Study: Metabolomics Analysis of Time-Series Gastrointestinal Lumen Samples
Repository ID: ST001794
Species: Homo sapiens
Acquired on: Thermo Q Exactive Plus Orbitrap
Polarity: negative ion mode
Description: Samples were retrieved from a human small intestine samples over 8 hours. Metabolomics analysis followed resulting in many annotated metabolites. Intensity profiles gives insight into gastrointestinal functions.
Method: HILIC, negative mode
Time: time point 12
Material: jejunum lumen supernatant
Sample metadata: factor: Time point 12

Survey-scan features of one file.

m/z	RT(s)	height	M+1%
302.136	176	9.8e4	38
64.504	176	9.7e4	-
211.060	176	9.2e4	-
252.009	176	9.2e4	-
98.905	176	8.5e4	-
245.011	177	4.5e5	22
263.022	177	2.5e5	14
184.060	177	1.6e5	-
173.961	177	1.6e5	-
87.007	177	1.5e5	-
228.009	177	1.0e5	-
188.091	177	8.3e4	-
89.023	177	6.1e5	5
266.017	177	4.7e5	26
103.038	177	3.7e5	-
244.004	177	1.9e5	19
183.065	177	1.8e5	-
98.938	177	1.7e5	-
133.013	177	1.6e5	-
194.995	177	1.5e5	-
297.152	177	1.5e5	22
96.958	177	1.4e5	-
75.007	177	1.4e5	-
140.984	177	1.2e5	-
293.131	177	9.1e4	46
385.168	177	8.8e4	-
236.006	177	8.8e4	-
271.081	177	8.2e4	-
239.996	177	8.1e4	-
220.509	177	7.9e4	-
173.044	177	7.7e4	-
245.066	177	7.7e4	-
112.984	178	5.0e5	-
208.060	178	4.8e5	11
187.940	178	4.5e5	-
101.932	178	3.8e5	7
311.168	178	3.8e5	18
191.055	178	3.6e5	7
191.018	178	2.6e5	8
204.065	178	2.5e5	-
265.147	178	1.7e5	13
232.930	178	1.5e5	21
117.018	178	1.4e5	-
117.927	178	1.3e5	-
315.144	178	1.3e5	-
253.071	178	1.2e5	16
243.076	178	1.2e5	-
225.039	178	1.1e5	-
308.136	178	1.1e5	42
301.129	178	9.0e4	38
266.108	178	8.9e4	-
220.975	178	8.9e4	-
258.991	178	8.6e4	-
317.113	178	8.2e4	-
229.936	178	7.9e4	-
111.007	178	7.8e4	-
349.118	178	3.1e5	24
446.290	178	3.0e5	32
254.066	178	3.0e5	12
134.893	178	2.9e5	-
269.627	178	2.1e5	38
121.028	178	1.2e5	-
192.065	178	1.1e5	-
99.924	178	9.8e4	-
195.028	178	9.6e4	-
182.044	178	9.2e4	-
490.352	178	8.6e4	36
139.037	178	8.5e4	-
132.866	178	4.4e5	-
220.060	178	9.9e4	-
229.514	179	1.6e5	-
215.055	179	1.3e5	12
225.076	180	2.7e5	-
154.013	180	1.2e5	-
276.111	180	7.8e4	-
221.902	181	1.2e5	-
85.003	181	9.5e4	-
145.922	181	9.2e4	-
169.832	181	4.7e5	-
160.934	181	2.4e5	-
164.985	181	1.9e5	-
167.835	182	3.7e5	-
89.023	182	3.3e5	-
186.039	182	3.6e5	9
116.919	182	1.6e5	-
241.118	182	1.2e5	15
61.987	183	5.4e5	-
65.013	183	3.0e5	-
112.984	184	4.1e5	-
157.049	184	1.3e5	9
540.262	184	1.1e5	-
133.990	184	1.0e5	-
132.866	184	3.6e5	-
391.224	185	9.3e4	-
161.044	185	2.0e5	8
207.050	185	9.2e4	-
187.060	186	8.4e4	-
89.023	186	3.1e5	-
98.938	186	1.2e5	-
134.059	187	1.4e5	11
